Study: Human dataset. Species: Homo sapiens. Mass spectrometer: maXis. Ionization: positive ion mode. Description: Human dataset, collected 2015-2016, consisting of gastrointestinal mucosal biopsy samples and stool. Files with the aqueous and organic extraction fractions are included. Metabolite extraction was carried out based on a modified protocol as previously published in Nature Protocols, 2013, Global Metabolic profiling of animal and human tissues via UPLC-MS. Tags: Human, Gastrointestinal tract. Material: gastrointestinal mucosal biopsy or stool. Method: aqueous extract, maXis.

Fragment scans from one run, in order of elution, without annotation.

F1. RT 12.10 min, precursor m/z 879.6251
mz_array <- c(879.6272, 801.4692, 140.0653, 302.2719, 213.2199, 265.1871, 455.8094, 667.2553, 144.0716, 519.2319, 305.9809, 315.0067, 357.2107, 446.9076, 546.8270, 435.2399, 643.8021, 214.2283, 331.8676, 402.3381, 676.6093, 459.2704, 812.2647, 355.1550, 520.0050, 283.2991, 302.1613, 689.7068, 733.8175, 835.6749, 839.1204, 274.2061, 291.1175, 377.8242, 423.3093, 487.6706)
intensity_array <- c(1000, 77, 58, 55, 48, 46, 45, 45, 44, 43, 42, 42, 42, 42, 42, 41, 41, 41, 41, 41, 41, 40, 40, 39, 38, 38, 38, 38, 38, 38, 38, 36, 36, 36, 36, 36)

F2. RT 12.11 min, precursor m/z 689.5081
mz_array <- c(689.5068, 249.0611, 349.1644, 535.3741, 385.3998, 303.2784, 175.0676, 309.1045, 622.0225, 215.2215, 492.0083, 439.3466, 171.0173, 574.2855, 352.7056, 174.9913, 194.0227, 241.2558, 351.2366, 483.8111, 337.8365, 353.1836, 468.2940, 170.9835, 300.3121, 488.4918, 520.0005, 256.2679, 349.2944, 363.1711, 596.9501, 633.9998, 320.7621, 402.8207, 646.1343, 359.3101)
intensity_array <- c(1000, 47, 46, 46, 44, 44, 40, 40, 40, 39, 39, 38, 38, 38, 36, 35, 35, 35, 35, 35, 33, 33, 33, 33, 33, 33, 33, 32, 32, 32, 32, 32, 31, 31, 31, 31)

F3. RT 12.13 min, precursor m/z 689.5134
mz_array <- c(689.5159, 551.4793, 673.8640, 391.2130, 334.8256, 676.4878, 269.0854, 289.7827, 327.2225, 313.2031, 321.2537, 302.2732, 199.0968, 325.1762, 338.1948, 487.9835, 619.0215, 264.0842, 309.9856, 378.0797, 383.2943, 276.9051, 327.7490, 264.0390, 494.0442, 515.0955, 154.0734, 256.0736, 324.8585, 481.1358, 169.2122, 340.9897, 374.9285, 274.9042, 264.8406, 602.5306)
intensity_array <- c(1000, 37, 31, 26, 25, 24, 24, 24, 24, 23, 23, 22, 22, 22, 22, 22, 22, 22, 22, 22, 22, 21, 21, 20, 20, 20, 20, 20, 20, 20, 20, 20, 20, 19, 19, 19)

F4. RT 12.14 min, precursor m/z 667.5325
mz_array <- c(622.0286, 623.0303, 169.1982, 477.9959, 133.0882, 622.3444, 239.0867, 359.8834, 440.8445, 394.8818, 175.1350, 286.8834, 329.9839, 131.1152, 158.9598, 289.0385, 509.1757, 89.0578, 450.8610, 289.1740, 318.1509, 347.0581, 233.1916, 243.0957, 300.3052, 113.1260, 157.1181, 177.1164, 385.2637, 171.1441, 311.9204, 391.9643, 560.0134, 227.0225, 269.9339, 373.1985)
intensity_array <- c(1000, 246, 167, 126, 121, 101, 93, 91, 88, 86, 83, 83, 82, 81, 81, 80, 78, 77, 77, 75, 75, 73, 72, 72, 72, 71, 71, 71, 71, 70, 70, 70, 70, 68, 67, 67)

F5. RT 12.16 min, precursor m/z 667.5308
mz_array <- c(622.0273, 623.0307, 169.1995, 327.2293, 113.1408, 477.9875, 277.0109, 513.2429, 337.9791, 181.1348, 213.2210, 173.1208, 383.2181, 191.1258, 296.1448, 258.2411, 133.0972, 394.7870, 500.9828, 435.8588, 540.9968, 251.1851, 373.2177, 236.1514, 311.2853, 456.0523, 97.1029, 301.2739, 333.7825, 349.1721, 516.6033, 431.1985, 528.8874, 123.0140, 131.0697, 302.2655)
intensity_array <- c(1000, 309, 203, 163, 155, 144, 121, 119, 110, 107, 105, 104, 104, 100, 100, 99, 97, 97, 94, 93, 93, 89, 89, 88, 88, 88, 86, 86, 86, 86, 86, 85, 85, 83, 83, 83)

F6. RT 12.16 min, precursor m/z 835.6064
mz_array <- c(835.6092, 577.5023, 184.0716, 306.1304, 322.2413, 728.7784, 833.5195, 787.3209, 776.0172, 176.1363, 205.1157, 338.3337, 343.2102, 344.9029, 354.1819, 541.1910, 435.1992, 811.1866, 239.9481, 385.1662, 302.2787, 588.9897, 783.8611, 136.0591, 471.1814, 720.9542, 214.2191, 705.9766, 448.9782, 491.2162, 712.0634, 208.9827, 534.9020, 592.0376, 738.0486, 746.4745)
intensity_array <- c(1000, 55, 48, 46, 45, 42, 42, 41, 37, 37, 37, 37, 37, 37, 37, 37, 36, 36, 35, 35, 35, 34, 34, 33, 33, 33, 33, 33, 32, 32, 32, 32, 32, 32, 32, 31)

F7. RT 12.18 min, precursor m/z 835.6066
mz_array <- c(835.6105, 475.9485, 267.1067, 433.0871, 221.1372, 248.1740, 285.2865, 327.2203, 363.8235, 448.3763, 363.1868, 589.8393, 529.2397, 99.1131, 590.2642, 207.0648, 362.1723, 420.1018, 427.2001, 465.2161, 158.9649, 303.2957, 331.8172, 264.9507, 366.2084, 577.5025, 759.3577, 314.0692, 530.9284, 676.0895, 802.0414, 184.0808, 345.9113, 447.3633, 535.5092, 542.1720)
intensity_array <- c(1000, 37, 31, 31, 30, 29, 29, 29, 29, 29, 28, 28, 27, 27, 27, 26, 26, 26, 25, 25, 25, 25, 25, 24, 24, 24, 24, 23, 23, 23, 23, 22, 22, 22, 22, 22)

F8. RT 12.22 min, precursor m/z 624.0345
mz_array <- c(622.0291, 540.0059, 477.9897, 393.9708, 558.0145, 455.9883, 475.9926)
intensity_array <- c(1000, 170, 61, 53, 50, 42, 37)

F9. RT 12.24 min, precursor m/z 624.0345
mz_array <- c(622.0290, 540.0057, 558.0157, 477.9907, 393.9712, 413.9790, 475.9933, 624.0340, 455.9850, 331.9535)
intensity_array <- c(1000, 190, 72, 67, 43, 39, 39, 39, 37, 31)

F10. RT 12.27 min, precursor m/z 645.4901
mz_array <- c(645.4902, 320.2250, 351.2426, 468.6695, 310.1467, 317.9667, 335.0221, 452.6756, 596.8014, 429.0262, 329.1923, 197.1021, 406.9290, 511.8167, 197.9207, 454.0003, 254.1403, 190.1352, 549.2626, 212.8685, 294.9831, 394.3292, 526.1165, 603.4258, 319.1339, 339.2339, 357.2262, 533.0236, 475.2913, 160.0771, 209.0805, 319.2120, 417.0923, 580.9086, 215.9245, 427.2495)
intensity_array <- c(1000, 66, 49, 49, 48, 48, 48, 48, 48, 45, 44, 43, 42, 41, 41, 39, 38, 38, 38, 37, 37, 37, 36, 36, 36, 36, 36, 36, 35, 34, 34, 34, 34, 33, 33, 33)

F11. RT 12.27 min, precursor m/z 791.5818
mz_array <- c(791.5814, 605.5516, 265.2530, 188.0278, 353.2998, 140.0646, 109.1073, 476.2477, 211.0424, 185.0875, 497.2616, 341.2101, 361.1025, 399.6839, 524.5583, 726.8428, 184.0719, 237.9816, 113.1302, 404.3309, 610.4861, 627.5074, 655.3350, 483.1524, 533.2010, 348.9940, 462.7627, 605.4948, 184.1098, 268.2678, 409.6964, 410.7271, 750.8041, 204.1292, 604.5868, 501.2589)
intensity_array <- c(1000, 137, 94, 52, 45, 44, 40, 40, 39, 38, 38, 38, 35, 35, 35, 35, 35, 35, 34, 34, 34, 34, 34, 33, 33, 32, 32, 32, 32, 32, 32, 32, 32, 31, 31, 30)

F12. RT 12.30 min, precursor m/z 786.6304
mz_array <- c(184.0736, 786.6227, 169.1907, 257.2488, 301.2734, 213.2246, 605.5478, 117.0898, 177.1117, 211.1464, 404.3574, 129.0928, 461.3698, 258.2546, 285.2748, 362.9974, 161.1426, 214.2572, 681.4396, 505.8666, 131.1051, 111.1138, 113.1366, 175.1352, 161.1215, 403.3492, 221.1372, 176.1338, 458.6668, 480.4034, 130.9992, 140.0693, 662.9899, 784.5819, 149.0324, 153.1373)
intensity_array <- c(1000, 271, 227, 188, 180, 170, 166, 152, 130, 130, 127, 125, 122, 119, 118, 112, 104, 99, 93, 92, 91, 89, 89, 89, 86, 86, 83, 80, 80, 80, 78, 78, 78, 78, 77, 77)

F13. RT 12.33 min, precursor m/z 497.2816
mz_array <- c(497.2790, 441.2173, 144.0771, 246.0484, 172.0128, 167.0771, 255.2148, 426.5143, 118.0831, 118.9899, 216.9208, 217.0730, 239.8827, 342.3231, 339.0086, 196.9171, 252.9178, 258.9214, 126.8835, 173.9789, 206.9409, 260.9701, 309.9746, 357.8197, 409.0689, 177.1340, 240.0706, 244.0507, 383.0585, 393.0590, 133.0996, 233.9047, 250.9277, 353.0305, 408.6991, 86.9218)
intensity_array <- c(1000, 349, 340, 315, 311, 299, 299, 295, 291, 286, 286, 286, 286, 286, 282, 278, 278, 274, 261, 261, 261, 253, 253, 253, 253, 237, 237, 237, 237, 237, 232, 232, 232, 232, 232, 228)

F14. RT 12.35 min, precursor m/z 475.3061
mz_array <- c(251.0551, 307.1163, 363.1801, 308.1211, 252.0576, 177.1228, 364.1837, 309.1216, 419.2417, 385.2841, 237.1821, 472.2173, 187.9292, 229.0668, 189.1246, 231.1474, 241.9756, 209.0228, 368.7406, 445.3208, 109.1060, 133.0858, 188.9962, 205.0472, 345.1962, 435.3021, 294.9362, 461.4076, 133.9288, 224.0524, 250.8809, 289.1682, 460.4565, 120.0459, 133.1042, 342.3178)
intensity_array <- c(1000, 708, 498, 177, 166, 104, 100, 92, 89, 70, 69, 65, 59, 59, 58, 57, 57, 56, 56, 56, 55, 55, 55, 55, 55, 55, 54, 53, 52, 52, 52, 51, 50, 49, 49, 49)

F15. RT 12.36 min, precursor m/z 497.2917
mz_array <- c(497.2937, 441.2278, 223.1250, 151.9702, 412.7587, 251.0635, 171.0031, 193.0678, 399.7819, 213.9078, 282.1234, 185.0851, 304.9677, 239.1577, 260.9448, 140.0166, 343.0207, 263.9686, 274.9629, 180.0165, 283.9710, 270.2548, 278.9904, 366.2447, 224.0762, 385.1835, 169.0343, 320.9919, 210.9296, 280.8328, 312.1764, 347.7380, 384.8723, 218.9286, 253.1276, 351.2683)
intensity_array <- c(1000, 253, 110, 103, 100, 96, 95, 95, 90, 89, 89, 88, 85, 83, 81, 80, 80, 79, 79, 78, 78, 76, 76, 76, 75, 75, 74, 73, 71, 71, 71, 69, 69, 66, 66, 66)

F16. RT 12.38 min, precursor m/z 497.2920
mz_array <- c(497.2965, 441.2268, 385.1741, 169.0408, 209.1440, 428.1620, 141.0939, 261.1606, 313.2755, 442.7709, 272.9459, 301.1585, 327.2333, 173.9979, 238.0836, 466.2719, 315.9943, 319.1857, 416.7712, 186.9010, 385.7196, 130.0174, 195.0536, 389.8103, 171.1100, 303.2456, 235.0446, 303.0449, 333.1969, 387.7379, 449.7541, 250.9413, 285.9633, 105.9547, 127.9833, 479.8557)
intensity_array <- c(1000, 291, 148, 125, 124, 124, 119, 109, 109, 109, 108, 108, 106, 104, 104, 104, 103, 103, 101, 100, 96, 95, 95, 95, 93, 93, 92, 92, 92, 90, 90, 88, 88, 87, 87, 87)

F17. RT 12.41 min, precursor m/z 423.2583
mz_array <- c(158.9975, 189.0108, 170.9984, 173.0137, 176.9894, 156.9814, 184.9888, 185.0146, 187.0280, 172.9947, 177.0116, 174.9950, 187.0133, 191.0065, 359.2142, 116.9874, 199.0105, 213.0437, 145.0169, 160.9935, 203.0243, 167.0400, 143.0030, 341.2056, 273.1123, 157.0188, 377.2259, 201.0298, 186.9886, 395.2353, 223.1010, 131.0045, 342.2088, 356.2104, 152.9986, 181.0550)
intensity_array <- c(1000, 900, 841, 786, 776, 658, 635, 622, 616, 614, 604, 574, 574, 543, 505, 491, 474, 451, 449, 449, 446, 419, 407, 359, 335, 333, 329, 313, 312, 304, 298, 273, 271, 266, 260, 260)

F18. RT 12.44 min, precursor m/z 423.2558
mz_array <- c(185.0133, 170.9984, 173.0127, 189.0075, 174.9934, 158.9966, 181.0570, 184.9885, 187.0305, 187.0066, 341.1997, 167.0363, 131.0015, 201.0228, 145.0164, 359.2111, 162.9904, 157.0164, 191.0031, 199.0249, 176.9882, 203.0262, 156.9828, 155.0087, 177.0054, 195.0709, 160.9923, 144.9955, 116.9810, 343.1951, 126.9698, 361.2083, 199.0117, 228.0555, 204.0300, 213.0473)
intensity_array <- c(1000, 929, 927, 755, 694, 653, 519, 488, 452, 442, 410, 405, 388, 379, 369, 367, 349, 325, 310, 301, 296, 289, 274, 257, 250, 245, 240, 233, 218, 213, 209, 209, 202, 199, 197, 196)

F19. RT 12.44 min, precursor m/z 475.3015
mz_array <- c(251.0497, 307.1136, 363.1754, 364.1773, 419.2371, 252.0490, 308.1165, 359.2203, 131.1144, 226.2411, 340.3004, 381.1707, 152.0659, 157.0876, 371.2201, 205.1352, 317.2138, 362.9560, 233.0304, 287.0011, 360.2609, 363.2198, 385.1433, 432.7652, 116.9885, 209.0684, 137.1363, 255.1391, 134.1154, 143.0175, 250.0720, 309.1171, 365.1918, 398.3303, 170.9950, 473.3810)
intensity_array <- c(1000, 713, 446, 208, 137, 109, 85, 84, 81, 71, 71, 69, 68, 68, 68, 67, 65, 65, 64, 64, 64, 64, 64, 62, 61, 60, 59, 59, 58, 58, 58, 58, 58, 57, 56, 56)

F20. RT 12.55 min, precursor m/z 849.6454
mz_array <- c(849.6471, 258.2612, 233.1825, 129.0578, 177.1110, 285.2905, 509.2428, 554.1885, 274.1210, 310.9008, 354.9435, 175.1360, 663.6521, 182.9459, 209.0830, 268.0175, 340.1878, 133.0903, 197.2303, 348.1308, 457.1813, 518.2627, 407.0478, 169.0305, 296.9781, 412.2655, 419.3510, 818.9371, 459.3298, 214.2261, 562.5492, 660.2512, 803.4419, 125.0295, 437.5193, 416.1982)
intensity_array <- c(1000, 60, 58, 55, 54, 54, 51, 50, 49, 49, 49, 48, 47, 46, 46, 46, 46, 45, 45, 45, 45, 45, 44, 43, 42, 42, 42, 42, 41, 41, 41, 41, 41, 40, 40, 39)

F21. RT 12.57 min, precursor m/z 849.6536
mz_array <- c(849.6568, 661.6403, 258.2586, 340.0330, 420.2505, 847.1472, 846.6995, 239.1472, 392.1982, 634.8950, 441.2327, 455.7412, 418.9354, 662.6407, 609.8043, 788.8045, 138.1376, 284.8364, 513.3147, 580.6984, 241.2637, 257.2416, 382.8345, 566.3414, 847.7085, 218.1052, 519.2943, 327.0981, 175.1440, 305.2617, 674.4859, 237.9805, 396.2594, 157.1086, 245.1386, 447.3652)
intensity_array <- c(1000, 38, 35, 33, 33, 33, 31, 30, 29, 29, 28, 28, 28, 28, 27, 27, 26, 26, 26, 26, 26, 25, 25, 25, 25, 24, 24, 24, 23, 23, 23, 22, 22, 22, 22, 22)

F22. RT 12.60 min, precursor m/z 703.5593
mz_array <- c(703.5563, 184.0795, 339.3075, 357.2175, 338.2143, 336.2259, 194.9445, 390.1049, 359.2488, 115.0903, 423.2693, 392.2496, 158.9986, 377.1516, 205.1010, 379.1000, 485.3408, 374.2545, 563.6461, 574.9243, 414.7531, 135.1270, 268.1382, 313.2716, 325.1651, 359.2217, 382.2453, 341.2526, 419.2588, 461.3705, 189.0094, 303.8339, 365.1619, 377.3797, 566.0649, 307.1205)
intensity_array <- c(1000, 261, 78, 70, 68, 61, 48, 48, 46, 46, 44, 43, 42, 42, 41, 41, 41, 40, 40, 40, 40, 39, 39, 39, 39, 39, 39, 38, 38, 38, 38, 38, 38, 38, 38, 37)

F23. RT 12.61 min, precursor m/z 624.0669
mz_array <- c(622.0630, 540.0345, 478.0153, 558.0458, 393.9923, 456.0148, 624.0709, 415.9949, 476.0204)
intensity_array <- c(1000, 154, 55, 49, 41, 37, 34, 34, 32)

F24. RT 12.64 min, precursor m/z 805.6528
mz_array <- c(805.6481, 184.0807, 113.1439, 468.8763, 136.1352, 276.1628, 644.0532, 217.0470, 677.2507, 257.2719, 515.0929, 301.2901, 473.1862, 545.1085, 302.2362, 398.1812, 296.1778, 127.1571, 145.1297, 278.8152, 696.5421, 753.4041, 247.1827, 298.0177, 605.6017, 265.9979, 395.3501, 507.8416, 362.2071, 377.3084, 585.1557, 606.6022, 646.5325, 273.0894, 231.8973, 311.1865)
intensity_array <- c(1000, 69, 63, 57, 54, 51, 48, 45, 45, 43, 43, 41, 41, 41, 40, 40, 39, 38, 38, 38, 38, 38, 37, 37, 37, 36, 36, 36, 35, 35, 35, 35, 35, 35, 34, 34)

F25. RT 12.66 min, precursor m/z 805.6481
mz_array <- c(805.6497, 184.0820, 461.1852, 428.1847, 213.2328, 265.2845, 267.0097, 422.8664, 455.2069, 672.4107, 97.1011, 127.1479, 175.1384, 482.7458, 191.1445, 145.1150, 185.0909, 204.0965, 300.1140, 302.2908, 360.3511, 364.9694, 449.6722, 535.4599, 544.4716, 190.1169, 350.8080, 422.8337, 509.3109, 445.1989, 660.8476, 802.6940, 197.2484, 788.6762, 351.2847, 253.0925)
intensity_array <- c(1000, 75, 53, 41, 39, 39, 39, 38, 38, 38, 38, 37, 37, 37, 36, 35, 35, 35, 34, 34, 34, 33, 33, 33, 33, 32, 32, 32, 32, 31, 31, 31, 30, 30, 30, 29)

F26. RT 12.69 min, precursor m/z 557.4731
mz_array <- c(557.4719, 163.1298, 158.9726, 476.9162, 343.2140, 500.3257, 207.0552, 382.3795, 481.3020, 301.2899, 450.7232, 351.8742, 116.0634, 411.1201, 472.2697, 291.1433, 385.2652, 474.0857, 216.7628, 243.9430, 524.2916, 151.0828, 212.9952, 300.0800, 228.9130, 438.1225, 144.0873, 221.1573, 359.1227, 386.9135, 389.2347, 511.3549, 551.9238, 149.1466, 214.1020, 250.8211)
intensity_array <- c(1000, 90, 81, 78, 76, 74, 73, 71, 71, 70, 70, 69, 67, 64, 64, 62, 62, 61, 60, 60, 60, 59, 57, 56, 55, 55, 54, 54, 54, 53, 53, 53, 53, 52, 52, 52)

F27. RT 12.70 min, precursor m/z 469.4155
mz_array <- c(469.4172, 466.5631, 172.1273, 269.1746, 277.7704, 387.1168, 269.1278, 176.9930, 188.8995, 341.1879, 120.9778, 187.9990, 385.8311, 341.3274, 156.9901, 172.9953, 423.3005, 162.9268, 434.4356, 309.7921, 135.1327, 174.9993, 313.8463, 379.2800, 178.9926, 224.1144, 344.2238, 197.0367, 467.4481, 467.5512, 326.1778, 405.7290, 427.2604, 146.9890, 168.0744, 206.9094)
intensity_array <- c(1000, 200, 181, 172, 167, 167, 161, 145, 145, 145, 141, 139, 132, 130, 128, 128, 128, 126, 123, 121, 119, 119, 119, 119, 115, 115, 112, 110, 110, 110, 108, 108, 108, 106, 106, 106)

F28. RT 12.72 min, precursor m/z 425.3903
mz_array <- c(425.3898, 159.0063, 174.9996, 199.0416, 199.0188, 189.0230, 185.0236, 176.9997, 161.0018, 195.0783, 156.9917, 173.0248, 173.0070, 155.0532, 143.0098, 185.0022, 116.9916, 203.0295, 163.0015, 155.0288, 341.2180, 191.0155, 193.0666, 99.9772, 145.0101, 175.0212, 165.0014, 213.0574, 126.9761, 192.0452, 201.0323, 102.9673, 159.9857, 205.2106, 118.9836, 359.2449)
intensity_array <- c(1000, 527, 475, 444, 424, 335, 306, 287, 281, 273, 271, 267, 260, 250, 244, 242, 238, 234, 221, 217, 215, 203, 203, 200, 198, 186, 184, 184, 176, 176, 176, 172, 167, 165, 161, 161)

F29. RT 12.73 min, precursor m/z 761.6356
mz_array <- c(184.0872, 761.6275, 185.0868, 125.0122, 757.9351, 234.2908)
intensity_array <- c(1000, 217, 88, 67, 34, 31)

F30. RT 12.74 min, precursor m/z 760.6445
mz_array <- c(184.0882, 760.6431, 185.0939, 577.5773, 186.0907)
intensity_array <- c(1000, 110, 85, 35, 31)

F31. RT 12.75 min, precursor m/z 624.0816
mz_array <- c(622.0782, 540.0490, 478.0274, 558.0601, 331.9802, 394.0013, 476.0340, 416.0041)
intensity_array <- c(1000, 141, 63, 53, 46, 38, 38, 32)

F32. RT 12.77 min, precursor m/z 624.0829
mz_array <- c(622.0804, 540.0494, 478.0281, 558.0606, 394.0029, 351.9926, 456.0219, 476.0318, 624.0836)
intensity_array <- c(1000, 187, 66, 61, 42, 37, 36, 35, 34)

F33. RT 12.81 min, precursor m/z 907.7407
mz_array <- c(907.7374, 283.0431, 284.8322, 240.0070, 219.1724, 495.0512, 429.2039, 449.4138, 605.5925, 404.4585, 435.3578, 93.0708, 117.0846, 140.0780, 149.0807, 282.8363, 327.2567, 526.2169, 562.6873, 760.1727, 308.2729, 392.3022, 594.9948, 363.2039, 617.3749, 722.5276, 262.2604, 473.2012, 242.2696, 299.1828, 382.9565, 383.1821, 483.1291, 628.9167, 649.9423, 657.3266)
intensity_array <- c(1000, 184, 75, 74, 68, 68, 65, 65, 65, 64, 64, 62, 62, 62, 62, 62, 62, 62, 61, 61, 59, 59, 59, 58, 58, 58, 56, 56, 53, 53, 53, 53, 53, 53, 53, 53)

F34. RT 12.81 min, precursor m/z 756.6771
mz_array <- c(184.0890, 146.9935, 329.3782, 185.1005, 258.2775, 246.1618, 330.9349, 67.0846, 294.3305, 200.1911, 474.4431, 330.1904, 445.3565, 358.2543, 178.1344, 233.1978, 355.7979, 455.2862, 515.5240, 231.9852, 131.1096, 309.0025, 364.1971, 619.0751, 175.1464, 321.2624, 343.9668, 473.8756, 430.3083, 558.0146, 287.3337, 301.2424, 496.3789, 573.5176, 171.0093, 185.0825)
intensity_array <- c(1000, 115, 83, 80, 79, 76, 75, 73, 72, 71, 71, 70, 68, 67, 66, 65, 64, 64, 64, 63, 61, 61, 61, 61, 59, 59, 59, 59, 58, 56, 55, 55, 55, 55, 54, 54)

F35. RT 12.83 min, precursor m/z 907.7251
mz_array <- c(907.7268, 184.0843, 177.1256, 114.1103, 305.9978, 209.0886, 284.8441, 429.0876, 431.7723, 447.0138, 246.9768, 385.9373, 195.0776, 274.1683, 702.4998, 341.3358, 901.9142, 351.0179, 363.3358, 868.2426, 472.3657, 446.5306, 564.7051, 196.1257, 397.7733, 703.6330, 235.1740, 536.9164, 747.7142, 379.2963, 446.8457, 611.4351, 891.7466, 353.2260, 793.4482, 88.9680)
intensity_array <- c(1000, 115, 89, 77, 77, 72, 72, 72, 70, 69, 67, 67, 66, 66, 65, 62, 62, 60, 59, 59, 58, 57, 57, 56, 56, 56, 55, 55, 55, 53, 53, 53, 52, 51, 51, 50)

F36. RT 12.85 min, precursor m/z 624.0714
mz_array <- c(622.0647, 540.0379, 478.0155, 558.0480, 456.0129, 476.0224, 624.0691, 393.9937)
intensity_array <- c(1000, 166, 54, 50, 41, 36, 35, 32)

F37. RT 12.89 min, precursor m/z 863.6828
mz_array <- c(863.6863, 186.0905, 473.1963, 429.1669, 620.5915, 267.2759, 720.2859, 239.0218, 267.0193, 331.6744, 593.1318, 219.1485, 284.0262, 779.4598, 102.0947, 369.2875, 684.6840, 265.2846, 304.2358, 390.3170, 426.7654, 654.1416, 196.1865, 350.2713, 568.4335, 334.0244, 217.0876, 347.2162, 736.1313, 284.0027, 368.2912, 371.0927, 642.3344, 204.0967, 230.0781, 452.8841)
intensity_array <- c(1000, 73, 71, 69, 67, 66, 66, 64, 64, 64, 64, 63, 63, 63, 62, 62, 59, 58, 58, 57, 57, 57, 56, 56, 55, 54, 53, 53, 53, 52, 52, 52, 52, 51, 51, 51)

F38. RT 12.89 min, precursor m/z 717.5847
mz_array <- c(717.5806, 184.0826, 638.5815, 264.2784, 455.7865, 608.4450, 274.9641, 166.1319, 385.0957, 184.8560, 309.3189, 235.1104, 339.3246, 174.0802, 105.0666, 182.9072, 287.1267, 562.0206, 323.2430, 389.2142, 407.3744, 402.7815, 424.0594, 482.7133, 187.2257, 265.2875, 472.1418, 363.3487, 505.0827, 352.2346, 382.3078, 465.8907, 142.1756, 360.7730, 285.2738, 483.3031)
intensity_array <- c(1000, 180, 143, 127, 119, 114, 106, 103, 101, 100, 100, 96, 96, 95, 92, 92, 92, 92, 90, 90, 88, 87, 87, 87, 84, 82, 82, 80, 80, 79, 79, 79, 77, 77, 76, 76)

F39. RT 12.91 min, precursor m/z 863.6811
mz_array <- c(863.6805, 284.0059, 270.0311, 820.3009, 333.9318, 333.0497, 564.3054, 859.4074, 169.2094, 772.7936, 204.0956, 429.1934, 497.2968, 213.0809, 389.0592, 422.3438, 469.7451, 520.1293, 283.0325, 801.5084, 175.1378, 599.4776, 134.9843, 233.1292, 111.1208, 270.0080, 429.3005, 522.0027, 774.5297, 603.5551, 604.5695, 642.3107, 856.6998, 378.8274, 450.0350, 202.1323)
intensity_array <- c(1000, 118, 95, 92, 91, 86, 86, 86, 85, 85, 83, 80, 80, 79, 79, 79, 77, 77, 74, 74, 73, 73, 70, 70, 68, 68, 67, 67, 67, 65, 65, 65, 65, 64, 64, 62)

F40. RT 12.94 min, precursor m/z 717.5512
mz_array <- c(717.5538, 184.0734, 264.2675, 536.4835, 340.2948, 97.0350, 279.2404, 339.2798, 177.1043, 162.9122, 205.0061, 280.2547, 282.2798, 354.1843, 456.9259, 661.4645, 519.2660, 102.0805, 253.2679, 205.1939, 714.8926, 295.1214, 408.9710, 577.5047, 577.6636, 631.2963, 430.1701, 339.2506, 393.2823, 252.2622, 647.1517, 321.0990, 342.3550, 392.3368, 471.1370, 124.0842)
intensity_array <- c(1000, 327, 225, 187, 171, 154, 149, 136, 129, 112, 101, 101, 101, 98, 98, 98, 96, 94, 94, 93, 93, 91, 91, 91, 91, 91, 89, 87, 87, 86, 86, 84, 84, 84, 84, 82)
